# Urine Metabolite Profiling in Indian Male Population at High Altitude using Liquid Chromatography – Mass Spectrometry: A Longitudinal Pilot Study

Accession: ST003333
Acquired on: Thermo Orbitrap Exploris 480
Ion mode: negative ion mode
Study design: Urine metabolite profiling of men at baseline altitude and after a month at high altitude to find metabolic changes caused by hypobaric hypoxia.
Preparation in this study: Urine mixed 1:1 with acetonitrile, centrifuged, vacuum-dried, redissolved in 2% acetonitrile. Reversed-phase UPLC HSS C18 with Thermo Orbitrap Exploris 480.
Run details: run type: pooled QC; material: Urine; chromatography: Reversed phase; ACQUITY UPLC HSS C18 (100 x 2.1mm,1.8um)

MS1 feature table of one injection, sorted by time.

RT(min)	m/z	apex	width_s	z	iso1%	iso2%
10.80	266.1501	5.9e6	44	1	5	-
10.82	333.1340	2.0e6	47	-	-	-
10.87	168.9887	1.0e7	10	-	-	-
10.87	134.8944	3.7e6	10	-	-	-
10.87	267.1426	2.4e6	38	1	15	-
10.89	153.8683	3.4e6	4	-	-	-
10.90	132.8675	3.1e6	15	-	-	-
10.92	115.9204	2.9e6	26	-	-	-
10.95	153.8682	2.9e6	9	-	-	-
11.00	112.9853	3.9e6	18	-	-	-
11.00	132.8674	3.2e6	3	-	-	-
11.02	119.0347	2.5e6	6	-	-	-
11.03	128.0350	3.5e6	16	-	-	-
11.05	132.8675	2.9e6	5	-	-	-
11.10	132.8674	2.9e6	5	-	-	-
11.12	168.9887	1.1e7	22	-	-	-
11.13	100.9334	4.8e6	10	-	-	-
11.13	132.8675	3.2e6	3	-	-	-
11.18	119.0347	2.3e6	9	-	-	-
11.18	193.8148	2.1e6	4	-	-	-
11.21	100.9334	4.2e6	17	-	-	-
11.26	119.0347	2.4e6	5	-	-	-
11.28	128.0350	3.2e6	19	-	-	-
11.31	164.8359	2.0e6	6	-	-	-
11.33	119.0347	2.3e6	49	-	-	-
11.33	115.9204	1.9e6	4	-	-	-
11.38	112.9853	4.3e6	9	-	-	-
11.46	100.9334	3.0e6	17	-	-	-
11.48	132.8675	3.7e6	22	-	-	-
11.51	208.0719	2.2e6	37	-	-	-
11.53	128.0350	3.1e6	7	-	-	-
11.54	132.8675	3.6e6	4	-	-	-
11.59	132.8675	4.0e6	8	-	-	-
11.62	168.9887	1.1e7	26	-	-	-
11.64	112.9855	3.8e6	7	-	-	-
11.64	128.0350	3.0e6	18	-	-	-
11.67	112.9854	4.3e6	23	-	-	-
11.67	100.9334	2.2e6	3	-	-	-
11.69	164.8355	2.0e6	7	-	-	-
11.72	123.9018	2.2e6	26	-	-	-
11.74	208.0719	2.3e6	10	-	-	-
11.75	100.9334	2.0e6	4	-	-	-
11.77	132.8675	4.0e6	6	-	-	-
11.82	112.9854	4.2e6	7	-	-	-
11.82	100.9334	2.1e6	36	-	-	-
11.85	132.8675	4.2e6	5	-	-	-
11.85	201.8012	2.3e6	27	-	-	-
11.85	164.8355	2.0e6	11	-	-	-
11.87	112.9854	4.3e6	10	-	-	-
11.92	128.0350	2.9e6	5	-	-	-
11.93	132.8675	3.9e6	7	-	-	-
12.02	128.0350	2.8e6	8	-	-	-
12.13	123.9018	2.9e6	12	-	-	-
12.19	123.9018	3.3e6	4	-	-	-
12.21	132.8675	4.1e6	17	-	-	-
12.21	112.9854	4.0e6	7	-	-	-
12.23	128.0350	2.8e6	19	-	-	-
12.24	208.0719	2.4e6	130	-	-	-
12.26	195.8102	7.2e6	4	-	-	-
12.31	195.8102	8.0e6	16	-	-	-
12.31	199.8042	5.5e6	34	-	-	-
12.32	168.9887	7.6e6	25	-	-	-
12.34	123.9018	3.4e6	14	-	-	-
12.37	112.9854	4.0e6	13	-	-	-
12.42	132.8675	3.8e6	6	-	-	-
12.44	128.0350	2.8e6	3	-	-	-
12.49	132.8675	4.0e6	5	-	-	-
12.52	164.8355	2.3e6	23	-	-	-
12.59	195.8101	5.6e6	7	-	-	-
12.60	112.9854	3.6e6	8	-	-	-
12.65	123.9018	3.8e6	18	-	-	-
12.73	112.9853	3.6e6	16	-	-	-
12.76	128.0350	2.7e6	26	-	-	-
12.78	168.9887	5.7e6	8	-	-	-
12.78	123.9017	4.0e6	4	1	2	-
12.83	123.9017	4.0e6	8	-	-	-
12.86	195.8101	5.2e6	14	-	-	-
12.90	168.9887	5.2e6	8	-	-	-
12.91	114.9360	2.4e6	21	-	-	-
12.98	195.8100	4.1e6	7	-	-	-
13.01	112.9853	3.4e6	16	-	-	-
13.11	197.8071	5.1e6	12	-	-	-
13.14	195.8101	3.7e6	7	-	-	-
13.17	132.8675	4.3e6	14	-	-	-
13.17	126.8807	2.7e6	8	-	-	-
13.19	123.9017	3.9e6	17	-	-	-
13.25	128.0349	2.6e6	16	-	-	-
13.29	195.8100	3.9e6	11	-	-	-
13.32	126.8807	2.6e6	9	-	-	-
13.35	168.9887	4.4e6	19	-	-	-
13.37	123.9017	4.3e6	13	1	1	-
13.39	132.8674	3.8e6	20	-	-	-
13.44	112.9853	3.1e6	14	-	-	-
13.44	126.8807	2.4e6	6	-	-	-
13.45	197.8071	5.9e6	31	-	-	-
13.45	195.8100	4.3e6	13	-	-	-
13.53	123.9017	4.1e6	6	-	-	-
13.53	112.9853	3.1e6	12	1	4	-
13.53	128.0349	2.6e6	11	-	-	-
13.58	114.9360	2.6e6	27	-	-	-
13.65	160.8414	1.4e7	72	-	-	-
13.65	164.8354	4.5e6	77	-	-	-
13.65	168.9887	4.0e6	4	-	-	-
13.65	195.8100	3.2e6	4	-	-	-
13.66	162.8384	1.4e7	78	-	-	-
13.66	146.9381	2.0e6	84	1	4	3
13.70	126.8807	3.1e6	18	-	-	-
13.71	128.0350	2.5e6	8	-	-	-
13.71	170.8701	2.2e6	16	-	-	-
13.78	123.9018	3.7e6	9	-	-	-
13.78	168.9887	3.7e6	8	-	-	-
13.78	112.9853	3.0e6	15	-	-	-
13.78	114.9360	2.5e6	11	-	-	-
13.81	195.8100	2.9e6	9	-	-	-
13.83	128.0350	2.5e6	8	-	-	-
13.86	114.9360	2.6e6	11	1	3	-
13.94	132.8676	2.9e6	5	-	-	-
13.96	112.9853	2.8e6	13	-	-	-
13.96	195.8100	2.6e6	8	-	-	-
13.99	168.9887	3.3e6	9	-	-	-
13.99	114.9360	2.9e6	3	-	-	-
14.04	114.9360	2.5e6	4	-	-	-
14.06	123.9017	4.8e6	7	-	-	-
14.06	223.7974	1.9e6	21	-	-	-
14.06	125.8999	1.9e6	122	-	-	-
14.09	136.8628	1.6e7	3	-	-	-
14.09	258.9147	8.2e6	4	-	-	-
14.09	472.8313	7.2e6	4	-	-	-
14.09	497.0535	5.1e6	3	-	-	-
14.09	495.0380	3.7e6	3	-	-	-
14.09	151.0604	3.7e6	4	-	-	-
14.09	138.8597	3.3e6	4	-	-	-
14.09	182.8959	3.1e6	8	-	-	-
14.09	280.0674	2.5e6	4	-	-	-
14.09	479.0429	2.5e6	3	-	-	-
14.09	180.9724	2.5e6	6	-	-	-
14.09	248.8859	2.4e6	3	-	-	-
14.09	226.3905	2.4e6	17	-	-	-
14.09	471.1108	2.1e6	7	-	-	-
14.09	497.0328	2.0e6	3	-	-	-
14.09	136.8622	2.0e6	8	-	-	-
14.09	258.0544	1.9e6	3	-	-	-
14.11	336.8574	1.5e7	4	1	8	31
14.11	236.0244	1.1e7	5	2	25	-
14.11	180.8989	1.0e7	5	-	-	-
14.11	102.9485	8.1e6	5	-	-	-
14.11	326.8286	7.0e6	4	-	-	-
14.11	228.0270	6.6e6	6	2	26	-
14.11	136.9094	6.6e6	9	-	-	-
14.11	179.0535	6.0e6	23	-	-	-
14.11	244.0400	5.8e6	6	2	21	-
14.11	170.8701	5.7e6	7	-	-	-
14.11	252.0374	4.3e6	5	2	19	-
14.11	172.8671	4.1e6	7	-	-	-
14.11	231.9306	4.0e6	10	-	-	-
14.11	245.0297	3.5e6	5	-	-	-
14.11	187.9410	3.4e6	8	-	-	-
14.11	266.0348	3.3e6	6	-	-	-
14.11	128.8777	3.0e6	17	-	-	-
14.11	349.8654	2.9e6	4	-	-	-
14.11	138.9064	2.8e6	7	-	-	-
14.11	151.0065	2.7e6	27	-	-	-
14.11	395.1151	2.6e6	13	1	25	-
14.11	102.9333	2.3e6	4	-	-	-
14.11	267.0426	2.2e6	5	2	25	-
14.11	259.0452	2.2e6	7	-	-	-
14.11	340.8527	2.1e6	3	-	-	-
14.11	310.8563	2.1e6	3	-	-	-
14.11	238.0301	2.0e6	5	-	-	-
14.11	143.9385	2.0e6	9	-	-	-
14.11	334.8622	2.0e6	4	-	-	-
14.12	128.0349	1.6e7	20	1	7	-
14.12	195.8100	1.2e7	4	-	-	-
14.12	379.1204	1.2e7	13	1	26	6
14.12	231.0504	7.7e6	12	2	23	-
14.12	230.0327	7.0e6	7	2	18	-
14.12	158.8460	4.8e6	5	-	-	-
14.12	126.8806	4.5e6	18	-	-	-
14.12	151.0606	4.2e6	5	-	-	-
14.12	512.9961	3.1e6	4	-	-	-
14.12	269.1495	2.7e6	58	-	-	-
14.12	228.0089	2.6e6	5	-	-	-
14.12	316.7998	2.5e6	4	-	-	-
14.12	297.0257	2.1e6	5	-	-	-
14.14	238.0764	1.7e7	11	2	25	-
14.14	232.0582	1.2e7	14	-	-	-
14.14	245.0660	5.6e6	11	2	28	-
14.14	459.0769	5.1e6	13	1	20	-
14.14	225.0686	3.4e6	9	-	-	-
14.14	225.0588	2.9e6	12	-	-	-
14.14	147.0294	2.9e6	28	-	-	-
14.14	247.0718	2.7e6	15	-	-	-
14.14	449.1290	2.6e6	14	1	26	-
14.14	179.0706	2.5e6	30	-	-	-
14.14	243.1227	2.5e6	38	-	-	-
14.14	233.0660	2.2e6	16	-	-	-
14.16	126.0305	7.2e6	7	-	-	-
14.16	112.0513	3.0e6	28	-	-	-
14.16	159.0656	2.8e6	21	-	-	-
14.16	227.1279	2.6e6	32	1	18	-
14.16	259.8150	2.2e6	8	-	-	-
14.16	185.0812	2.1e6	54	-	-	-
14.16	225.1122	1.9e6	35	-	-	-
14.17	219.8444	2.9e6	8	-	-	-
14.17	181.0710	2.4e6	7	-	-	-
14.19	257.8180	5.7e6	8	-	-	-
14.19	255.8210	5.0e6	8	-	-	-
14.19	134.0607	4.2e6	9	1	14	-
14.19	193.8147	3.7e6	6	-	-	-
14.19	127.0145	2.8e6	7	-	-	-
14.19	177.0397	2.8e6	28	1	19	-
14.19	161.0449	2.2e6	24	-	-	-
14.19	221.8415	1.9e6	8	-	-	-
14.21	129.0189	3.3e6	50	-	-	-
14.22	119.0347	6.3e6	10	-	-	-
14.22	187.0968	4.0e6	13	-	-	-
14.24	199.0967	4.0e6	15	1	16	-
14.24	134.0607	3.6e6	35	-	-	-
14.24	173.0812	2.6e6	23	1	11	-
14.24	197.0811	2.1e6	67	-	-	-
14.25	201.8011	1.6e7	15	1	3	9
14.25	193.8148	7.4e6	6	-	-	-
14.25	119.0348	6.9e6	10	-	-	-
14.25	207.8358	6.3e6	14	-	-	-
14.25	196.8106	2.9e6	17	1	22	-
14.25	163.8462	2.7e6	13	-	-	-
14.25	209.8329	2.3e6	12	-	-	-
14.25	232.5600	2.2e6	14	-	-	-
14.25	127.8699	2.1e6	14	-	-	-
14.27	205.8387	7.5e6	10	-	-	-
14.27	161.8492	3.5e6	13	-	-	-
14.27	125.8728	3.1e6	15	-	-	-
14.27	117.9284	2.4e6	4	-	-	-
14.27	171.0656	2.0e6	23	-	-	-
14.30	201.1123	3.6e6	35	1	16	-
14.32	112.9853	7.7e6	5	-	-	-
14.32	119.0346	6.2e6	7	-	-	-
14.32	127.0145	3.5e6	8	-	-	-
14.40	187.0968	4.6e6	16	-	-	-
14.40	127.0145	3.5e6	5	-	-	-
14.42	151.0606	3.6e6	19	1	6	-
14.45	151.0606	2.6e6	3	-	-	-
14.48	162.8384	9.4e6	7	-	-	-
14.51	119.0347	6.1e6	21	-	-	-
14.56	187.0968	5.1e6	16	1	10	-
14.56	127.0145	3.7e6	14	1	6	-
14.56	173.0812	2.3e6	7	-	-	-
14.56	198.8075	1.9e6	55	-	-	-
14.63	128.0349	8.8e6	24	-	-	-
14.66	112.0513	2.2e6	10	-	-	-
14.71	127.0147	2.9e6	6	-	-	-
14.71	201.1123	2.7e6	11	-	-	-
14.71	173.0812	2.3e6	20	-	-	-
14.74	126.0305	7.2e6	17	-	-	-
14.76	159.0656	2.1e6	16	-	-	-
14.77	199.0967	2.2e6	14	-	-	-
14.77	112.0513	1.9e6	14	-	-	-
14.82	119.0346	5.1e6	6	-	-	-
14.82	127.0147	2.9e6	7	-	-	-
14.82	134.0607	2.9e6	14	-	-	-
14.84	187.0968	4.0e6	13	-	-	-
14.87	119.0347	4.8e6	3	-	-	-
14.92	119.0347	5.0e6	5	-	-	-
14.92	159.0656	2.2e6	8	-	-	-
14.92	112.9853	1.9e6	24	-	-	-
14.97	119.0347	5.3e6	16	-	-	-
14.99	126.0305	6.9e6	13	-	-	-
14.99	179.0535	4.0e6	56	-	-	-
14.99	173.0812	2.1e6	11	-	-	-
15.00	201.1123	2.7e6	22	-	-	-
15.05	126.0306	6.1e6	6	-	-	-
15.07	129.0189	2.1e6	9	-	-	-
15.08	151.0606	2.6e6	30	-	-	-
15.08	173.0812	2.2e6	14	-	-	-
15.10	112.9853	2.0e6	17	-	-	-
15.13	128.0349	7.8e6	12	-	-	-
15.13	112.0513	2.1e6	13	-	-	-
15.15	127.0145	3.2e6	17	-	-	-
15.16	126.0306	7.5e6	6	-	-	-
15.16	193.8148	3.4e6	18	-	-	-
15.18	134.0607	2.7e6	19	-	-	-
15.20	151.0607	2.1e6	9	-	-	-
15.21	134.0608	2.8e6	10	-	-	-
15.23	159.0656	2.0e6	14	-	-	-
15.25	128.0349	7.9e6	31	-	-	-
15.26	127.0145	2.9e6	7	-	-	-
15.26	201.1123	2.3e6	8	-	-	-
15.29	187.0968	2.6e6	8	-	-	-
15.36	193.8148	2.9e6	8	-	-	-
15.36	151.0607	2.0e6	9	-	-	-
15.42	119.0347	4.3e6	7	-	-	-
15.49	127.0145	3.0e6	4	-	-	-
15.49	112.9853	2.0e6	17	-	-	-
15.49	129.0189	1.9e6	11	-	-	-
15.51	119.0347	4.6e6	5	-	-	-
15.60	119.0347	4.5e6	6	-	-	-
15.62	127.0145	3.1e6	21	-	-	-
15.68	112.9853	2.3e6	11	-	-	-
15.70	134.0607	2.2e6	14	-	-	-
15.73	187.0968	2.3e6	9	-	-	-
15.78	112.9853	2.2e6	8	-	-	-
15.81	119.0347	4.4e6	7	-	-	-
15.81	187.0969	2.2e6	10	-	-	-
